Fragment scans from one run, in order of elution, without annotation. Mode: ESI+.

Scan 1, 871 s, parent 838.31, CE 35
514.22 ... 999
321.18 ... 282
339.13 ... 261
496.16 ... 218
663.08 ... 184
820.20 ... 111
515.18 ... 109
340.04 ... 98
460.23 ... 79
266.23 ... 77
352.19 ... 63
662.25 ... 52
821.29 ... 51
802.42 ... 49
322.10 ... 48
818.88 ... 46
676.03 ... 46
500.94 ... 39
560.47 ... 26
501.98 ... 25
303.11 ... 24
664.20 ... 22

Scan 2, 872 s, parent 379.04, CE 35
310.02 ... 999
312.05 ... 270
311.10 ... 157

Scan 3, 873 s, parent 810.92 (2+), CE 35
736.68 ... 999
680.15 ... 568
737.62 ... 171
1164.59 ... 164
666.08 ... 152
722.78 ... 144
681.03 ... 124
788.62 ... 109
1165.59 ... 102
787.89 ... 79
1065.47 ... 79
793.59 ... 78
1221.59 ... 76
1066.62 ... 45
1166.59 ... 43
792.81 ... 39
727.70 ... 39
1222.67 ... 38
794.60 ... 36
308.18 ... 35
728.61 ... 34
679.48 ... 34
994.39 ... 33
667.11 ... 30
723.58 ... 26
995.55 ... 25
671.69 ... 25
555.42 ... 24
1223.62 ... 21
1136.64 ... 20

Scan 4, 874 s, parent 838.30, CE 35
514.20 ... 999
339.08 ... 415
321.34 ... 375
820.50 ... 143
460.31 ... 135
496.22 ... 113
676.10 ... 104
352.38 ... 103
806.78 ... 98
515.13 ... 88
740.65 ... 69
478.38 ... 63
677.25 ... 59
817.83 ... 51
809.40 ... 47
623.09 ... 45
357.21 ... 42
439.16 ... 42
700.49 ... 38
320.09 ... 33
266.09 ... 32
644.46 ... 31
803.89 ... 31
302.87 ... 31
663.43 ... 31
570.55 ... 29
483.48 ... 28
662.05 ... 27
658.14 ... 26
792.66 ... 22
376.08 ... 21

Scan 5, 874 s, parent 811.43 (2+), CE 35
737.13 ... 999
680.17 ... 949
736.37 ... 856
666.20 ... 337
1164.57 ... 288
681.09 ... 201
722.68 ... 197
1165.68 ... 190
787.92 ... 182
788.72 ... 163
1065.52 ... 154
1221.63 ... 143
793.72 ... 115
793.02 ... 92
727.73 ... 81
1222.61 ... 78
1066.59 ... 77
738.14 ... 74
994.56 ... 71
308.27 ... 54
995.62 ... 51
723.70 ... 45
728.55 ... 42
456.33 ... 39
538.40 ... 37
555.37 ... 33
1223.54 ... 32
658.32 ... 29
672.33 ... 28
1166.65 ... 27
780.47 ... 27
682.95 ... 25
439.38 ... 24
407.23 ... 24
713.81 ... 22
1136.51 ... 22

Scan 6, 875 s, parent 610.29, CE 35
397.22 ... 999
448.33 ... 998
577.30 ... 238
398.29 ... 226
449.32 ... 203
436.23 ... 149
195.18 ... 141
365.24 ... 131
368.21 ... 87
578.35 ... 78
236.21 ... 67
450.25 ... 59
399.44 ... 39
434.21 ... 33
592.34 ... 31
395.33 ... 31
366.28 ... 30
369.35 ... 28
593.30 ... 25
192.01 ... 22
560.32 ... 22

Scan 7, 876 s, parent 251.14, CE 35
234.13 ... 999
235.27 ... 144
89.03 ... 140
163.15 ... 86
192.16 ... 72
114.06 ... 45
115.10 ... 28
138.11 ... 21

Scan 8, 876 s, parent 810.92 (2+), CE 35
737.21 ... 999
736.36 ... 966
679.85 ... 606
680.60 ... 504
1164.63 ... 368
666.21 ... 316
788.07 ... 291
722.68 ... 221
1165.63 ... 187
793.23 ... 175
1221.58 ... 142
727.78 ... 131
1065.55 ... 114
1222.72 ... 87
671.16 ... 84
728.55 ... 83
789.07 ... 78
1066.60 ... 74
1166.64 ... 58
794.41 ... 54
994.34 ... 51
667.21 ... 46
681.62 ... 44
657.58 ... 42
723.54 ... 39
555.29 ... 37
456.42 ... 36
308.29 ... 35
714.07 ... 33
1067.64 ... 32
1223.75 ... 31
626.46 ... 29
1224.52 ... 28
421.29 ... 28
995.59 ... 27
1137.72 ... 27

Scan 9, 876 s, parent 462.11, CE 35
444.13 ... 999
270.04 ... 364
228.12 ... 346
445.13 ... 223
288.12 ... 123
416.28 ... 89
163.09 ... 68
426.12 ... 65
271.10 ... 59
229.11 ... 38
165.13 ... 35
190.12 ... 34
417.28 ... 33
427.24 ... 23

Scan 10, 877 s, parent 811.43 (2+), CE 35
736.63 ... 999
680.10 ... 596
737.60 ... 179
722.73 ... 167
681.14 ... 167
1164.54 ... 166
1165.53 ... 136
665.92 ... 102
788.66 ... 101
1065.59 ... 92
1221.63 ... 81
666.61 ... 67
1222.59 ... 61
727.92 ... 59
787.91 ... 58
994.57 ... 53
793.52 ... 51
1066.60 ... 47
792.90 ... 38
794.33 ... 35
1166.68 ... 34
308.33 ... 34
723.63 ... 26
1223.56 ... 24
439.20 ... 23

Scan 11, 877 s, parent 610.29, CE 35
448.30 ... 999
397.27 ... 978
577.37 ... 299
449.31 ... 235
398.31 ... 235
195.16 ... 143
368.20 ... 137
436.19 ... 132
365.22 ... 129
578.35 ... 93
396.43 ... 77
236.15 ... 65
592.34 ... 56
366.28 ... 49
434.20 ... 36
399.42 ... 30
174.14 ... 29
369.24 ... 27
437.36 ... 27
450.34 ... 27
380.42 ... 26
192.01 ... 24
224.05 ... 24
413.35 ... 22
395.37 ... 22

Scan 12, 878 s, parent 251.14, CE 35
234.14 ... 999
235.27 ... 141
89.10 ... 129
163.06 ... 88
192.19 ... 69
114.11 ... 51
115.17 ... 32
138.14 ... 20

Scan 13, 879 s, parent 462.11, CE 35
444.16 ... 999
270.02 ... 337
228.03 ... 316
445.16 ... 196
288.14 ... 133
416.20 ... 107
163.01 ... 71
426.14 ... 56
271.13 ... 48
229.04 ... 34
190.11 ... 29
165.16 ... 25
427.18 ... 24
164.16 ... 21

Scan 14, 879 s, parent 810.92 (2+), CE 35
737.16 ... 999
736.48 ... 942
680.09 ... 920
788.12 ... 294
1164.62 ... 253
666.11 ... 252
722.66 ... 217
1165.58 ... 178
680.98 ... 161
1065.58 ... 156
1221.59 ... 152
793.18 ... 132
727.59 ... 98
994.48 ... 98
1222.64 ... 79
728.33 ... 74
1066.57 ... 65
666.98 ... 64
793.96 ... 64
723.64 ... 59
308.16 ... 48
1166.66 ... 46
780.42 ... 41
671.31 ... 39
995.56 ... 36
657.40 ... 35
456.31 ... 30
681.66 ... 29
533.62 ... 25
682.61 ... 24
421.34 ... 24
1223.69 ... 24
478.45 ... 24
538.30 ... 24
439.24 ... 21
1136.74 ... 20

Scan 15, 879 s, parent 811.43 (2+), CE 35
736.65 ... 999
680.07 ... 559
1164.64 ... 210
737.60 ... 197
666.11 ... 181
788.14 ... 154
722.66 ... 134
681.11 ... 118
1165.67 ... 103
793.29 ... 92
1065.52 ... 86
1221.62 ... 75
1222.65 ... 63
667.03 ... 48
789.14 ... 46
723.74 ... 44
794.12 ... 42
1066.57 ... 41
728.25 ... 41
1166.65 ... 35
308.21 ... 28
682.04 ... 27
671.47 ... 26
738.57 ... 25
727.46 ... 24
994.59 ... 23
456.44 ... 22
1223.64 ... 22
995.63 ... 21

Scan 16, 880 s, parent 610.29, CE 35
397.23 ... 999
448.29 ... 857
398.39 ... 215
577.35 ... 197
449.21 ... 196
195.17 ... 120
436.23 ... 115
365.16 ... 96
578.34 ... 69
368.28 ... 66
236.24 ... 61
366.25 ... 47
592.39 ... 36
591.36 ... 36
395.35 ... 28
593.39 ... 26
367.62 ... 25
174.13 ... 24
450.36 ... 24
224.28 ... 24
413.25 ... 23
336.28 ... 22
196.15 ... 22
434.35 ... 22
192.09 ... 20

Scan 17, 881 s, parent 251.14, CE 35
234.14 ... 999
235.27 ... 144
89.11 ... 129
163.01 ... 106
192.12 ... 70
114.06 ... 64
115.13 ... 33

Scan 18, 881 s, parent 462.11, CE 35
444.14 ... 999
228.04 ... 352
270.06 ... 330
445.18 ... 160
288.09 ... 116
416.27 ... 114
426.11 ... 70
163.07 ... 66
271.09 ... 54
229.16 ... 35
190.11 ... 35
427.22 ... 33
165.22 ... 25

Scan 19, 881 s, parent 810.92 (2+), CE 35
736.37 ... 999
737.07 ... 999
680.06 ... 899
1164.61 ... 285
788.10 ... 271
666.13 ... 248
681.05 ... 223
723.17 ... 202
1165.59 ... 190
722.33 ... 156
1065.53 ... 153
1221.52 ... 133
793.18 ... 131
1222.58 ... 121
738.18 ... 112
789.08 ... 98
1166.68 ... 87
1066.41 ... 84
727.68 ... 73
794.14 ... 67
666.99 ... 65
308.17 ... 57
994.33 ... 53
995.38 ... 52
439.24 ... 46
1223.68 ... 44
728.55 ... 43
407.31 ... 37
555.49 ... 35
421.30 ... 34
1136.86 ... 33
671.26 ... 32
780.56 ... 31
309.22 ... 27
1181.81 ... 23
667.61 ... 23

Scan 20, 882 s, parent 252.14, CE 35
234.16 ... 999
235.17 ... 153
89.03 ... 137
163.01 ... 93
192.17 ... 72
114.05 ... 50
115.15 ... 32

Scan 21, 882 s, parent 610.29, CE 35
397.33 ... 999
448.28 ... 980
449.30 ... 276
398.38 ... 257
577.32 ... 251
195.15 ... 163
436.15 ... 153
365.26 ... 121
368.17 ... 108
578.36 ... 87
396.46 ... 74
236.25 ... 70
592.26 ... 63
450.35 ... 51
366.38 ... 48
399.32 ... 45
369.25 ... 37
437.25 ... 31
591.31 ... 29
434.22 ... 29
174.07 ... 29
395.28 ... 28
593.22 ... 28
192.04 ... 26
224.31 ... 25
579.37 ... 24
413.38 ... 23
336.34 ... 23
404.34 ... 21

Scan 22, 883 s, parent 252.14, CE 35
234.15 ... 999
235.16 ... 147
89.05 ... 126
163.12 ... 80
192.19 ... 57
114.05 ... 50
115.07 ... 31

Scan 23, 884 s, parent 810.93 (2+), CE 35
736.62 ... 999
680.14 ... 631
737.50 ... 268
1164.64 ... 221
788.07 ... 171
722.76 ... 141
1165.57 ... 133
680.94 ... 121
1221.63 ... 97
1065.55 ... 93
793.26 ... 89
666.58 ... 86
665.87 ... 72
727.70 ... 63
1066.57 ... 60
1222.71 ... 46
994.47 ... 46
794.08 ... 45
308.23 ... 45
728.65 ... 35
995.47 ... 32
667.52 ... 32
788.87 ... 31
723.66 ... 31
456.36 ... 28
671.17 ... 28
1223.76 ... 26
681.72 ... 22
780.33 ... 22
738.29 ... 22
538.39 ... 21

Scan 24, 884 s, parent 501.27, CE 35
251.19 ... 999
234.17 ... 87
163.14 ... 30
252.26 ... 30
482.30 ... 21

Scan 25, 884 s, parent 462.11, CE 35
444.17 ... 999
270.17 ... 375
228.07 ... 334
445.21 ... 210
416.25 ... 115
288.14 ... 98
426.18 ... 69
271.14 ... 63
414.36 ... 57
163.14 ... 50
190.06 ... 38
253.23 ... 33
165.11 ... 27
229.19 ... 27
415.46 ... 25
268.21 ... 23
417.26 ... 22
427.31 ... 20

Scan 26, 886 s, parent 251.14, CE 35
234.16 ... 999
235.14 ... 136
89.14 ... 136
163.03 ... 78
192.12 ... 62
114.15 ... 52
115.17 ... 29
138.17 ... 21

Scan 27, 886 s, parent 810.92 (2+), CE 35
736.66 ... 999
680.08 ... 639
666.15 ... 200
737.64 ... 196
722.62 ... 174
1164.63 ... 160
788.10 ... 156
1165.60 ... 106
681.12 ... 97
1065.52 ... 95
727.68 ... 90
793.28 ... 87
1221.60 ... 87
1222.65 ... 52
1166.63 ... 50
1066.55 ... 45
789.00 ... 42
728.49 ... 30
794.27 ... 29
667.21 ... 28
994.50 ... 28
723.44 ... 23

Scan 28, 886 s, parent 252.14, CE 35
234.14 ... 999
89.12 ... 131
235.16 ... 122
163.11 ... 81
192.23 ... 61
114.08 ... 53
115.17 ... 36

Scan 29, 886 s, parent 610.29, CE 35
448.23 ... 999
397.30 ... 911
449.24 ... 237
398.31 ... 230
577.35 ... 201
195.12 ... 146
436.11 ... 146
365.26 ... 134
368.33 ... 103
578.33 ... 80
396.58 ... 80
236.31 ... 74
366.23 ... 63
591.41 ... 42
450.30 ... 34
399.30 ... 32
174.15 ... 28
348.25 ... 28
437.21 ... 27
592.30 ... 26
224.24 ... 26
395.35 ... 26
434.29 ... 25
404.35 ... 25
369.38 ... 21
413.31 ... 20

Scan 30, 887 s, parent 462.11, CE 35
444.12 ... 999
270.09 ... 348
228.02 ... 240
445.21 ... 185
414.13 ... 138
288.22 ... 93
271.07 ... 85
416.21 ... 84
163.11 ... 76
426.14 ... 64
268.27 ... 41
229.09 ... 33
165.16 ... 31
442.31 ... 31
267.16 ... 30
451.93 ... 24
166.01 ... 24
164.10 ... 23

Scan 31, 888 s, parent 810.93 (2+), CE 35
736.64 ... 999
680.57 ... 440
679.90 ... 358
1164.61 ... 199
737.63 ... 195
666.12 ... 179
788.17 ... 154
1165.58 ... 123
722.64 ... 106
1221.58 ... 88
1065.54 ... 76
727.65 ... 75
793.28 ... 67
1222.54 ... 62
789.24 ... 58
723.30 ... 48
667.10 ... 48
794.18 ... 45
994.44 ... 41
1066.63 ... 38
681.43 ... 38
1166.58 ... 34
995.46 ... 26
308.30 ... 25
738.53 ... 25
1223.64 ... 24
1136.61 ... 24
1358.61 ... 21
682.43 ... 20

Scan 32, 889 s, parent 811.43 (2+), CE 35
736.67 ... 999
680.55 ... 331
679.82 ... 273
788.14 ... 219
1164.56 ... 200
737.73 ... 161
722.70 ... 154
666.09 ... 136
1165.55 ... 108
793.34 ... 88
1221.66 ... 77
1065.51 ... 75
727.79 ... 63
1066.58 ... 61
1222.77 ... 54
1166.54 ... 47
789.15 ... 42
723.65 ... 42
994.52 ... 39
666.93 ... 39
308.22 ... 32
794.35 ... 32
681.54 ... 24
1067.62 ... 24
456.30 ... 21
995.46 ... 20
1223.81 ... 20

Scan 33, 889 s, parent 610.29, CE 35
448.23 ... 999
397.32 ... 952
577.34 ... 266
398.26 ... 230
449.25 ... 217
195.12 ... 163
436.23 ... 131
365.21 ... 119
236.28 ... 105
578.39 ... 96
396.52 ... 95
368.26 ... 87
450.32 ... 47
366.29 ... 43
437.23 ... 34
395.36 ... 32
224.26 ... 29
413.32 ... 29
434.32 ... 29
399.23 ... 28
404.32 ... 26
579.36 ... 26
591.31 ... 25
592.43 ... 24
369.35 ... 24
196.14 ... 23
435.52 ... 22
593.32 ... 21
174.24 ... 20

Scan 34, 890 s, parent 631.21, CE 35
469.05 ... 999
307.12 ... 243
613.28 ... 46
564.92 ... 32
533.62 ... 26
349.16 ... 23

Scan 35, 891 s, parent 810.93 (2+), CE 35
680.11 ... 999
737.08 ... 897
736.38 ... 825
666.09 ... 269
788.18 ... 237
1164.53 ... 235
722.62 ... 207
1165.58 ... 184
1221.62 ... 148
681.25 ... 135
1065.49 ... 115
1222.63 ... 93
738.00 ... 85
793.63 ... 76
723.56 ... 69
789.04 ... 68
727.78 ... 64
1166.61 ... 62
994.50 ... 54
1066.49 ... 50
308.36 ... 49
728.57 ... 48
792.89 ... 46
667.06 ... 44
794.56 ... 41
1223.58 ... 38
657.45 ... 35
456.25 ... 34
995.57 ... 33
538.33 ... 32
671.72 ... 25
1067.52 ... 24
1167.59 ... 23
1136.55 ... 23
667.76 ... 22
682.16 ... 21

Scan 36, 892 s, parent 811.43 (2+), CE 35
736.62 ... 999
680.14 ... 535
1164.67 ... 164
666.10 ... 164
787.89 ... 141
722.68 ... 138
681.12 ... 122
737.46 ... 118
1165.61 ... 100
788.68 ... 86
793.20 ... 76
1065.48 ... 64
1221.62 ... 64
738.14 ... 64
1066.61 ... 57
1222.67 ... 54
723.74 ... 43
994.54 ... 42
794.08 ... 38
727.94 ... 38
1166.61 ... 37
667.02 ... 37
728.67 ... 31
1223.63 ... 30
995.56 ... 27
538.43 ... 27
789.62 ... 25
727.31 ... 22

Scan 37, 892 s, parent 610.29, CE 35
448.28 ... 999
397.25 ... 923
398.31 ... 246
577.35 ... 238
449.25 ... 194
195.14 ... 138
436.16 ... 130
365.16 ... 101
368.21 ... 84
236.26 ... 80
578.37 ... 72
366.34 ... 58
399.37 ... 41
450.29 ... 41
224.24 ... 41
395.25 ... 31
434.25 ... 31
592.45 ... 29
404.28 ... 24
591.34 ... 23
174.18 ... 22
579.28 ... 22
380.32 ... 22
437.27 ... 22
369.10 ... 20

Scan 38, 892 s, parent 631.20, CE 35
469.05 ... 999
614.48 ... 151
567.42 ... 139
307.11 ... 124
613.36 ... 120
586.43 ... 74
500.47 ... 61
619.75 ... 60
534.45 ... 54
322.57 ... 53
611.05 ... 51
485.41 ... 49
536.95 ... 46
286.09 ... 36
438.88 ... 35
388.47 ... 34
592.77 ... 34
419.55 ... 34
570.25 ... 33
598.40 ... 32
470.12 ... 31
457.31 ... 30
483.89 ... 29
451.33 ... 27
608.54 ... 26
561.44 ... 26
501.15 ... 25
533.83 ... 25
565.64 ... 23
484.63 ... 23
597.42 ... 22
427.07 ... 22
579.78 ... 22
307.86 ... 21
420.35 ... 20

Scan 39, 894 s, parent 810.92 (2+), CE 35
736.63 ... 999
679.85 ... 336
680.59 ... 263
737.58 ... 234
722.69 ... 216
1164.61 ... 185
665.85 ... 136
788.21 ... 133
1165.63 ... 104
1221.63 ... 103
793.79 ... 83
1065.52 ... 83
666.54 ... 68
1222.69 ... 64
1066.60 ... 57
789.02 ... 49
727.72 ... 43
792.87 ... 40
681.66 ... 40
728.52 ... 38
723.65 ... 38
994.50 ... 37
1166.64 ... 34
421.41 ... 33
538.18 ... 29
555.36 ... 23
308.18 ... 20

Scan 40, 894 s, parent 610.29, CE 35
448.25 ... 999
397.22 ... 956
398.32 ... 269
449.28 ... 227
577.34 ... 193
195.18 ... 155
436.09 ... 125
368.28 ... 109
365.24 ... 107
236.29 ... 104
578.35 ... 101
592.35 ... 52
450.28 ... 48
174.05 ... 44
366.30 ... 42
404.34 ... 35
437.22 ... 32
369.30 ... 30
591.33 ... 28
434.42 ... 28
196.21 ... 27
418.25 ... 23
413.35 ... 23
399.37 ... 23
192.20 ... 23
395.39 ... 21
224.13 ... 20

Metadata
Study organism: Solanum melongena
MS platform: LTQ-FT (Thermo Fisher Scientific)
Sample: tissue: flesh of fruit; organism: Solanum melongena; cultivar: Senryounigou
Study: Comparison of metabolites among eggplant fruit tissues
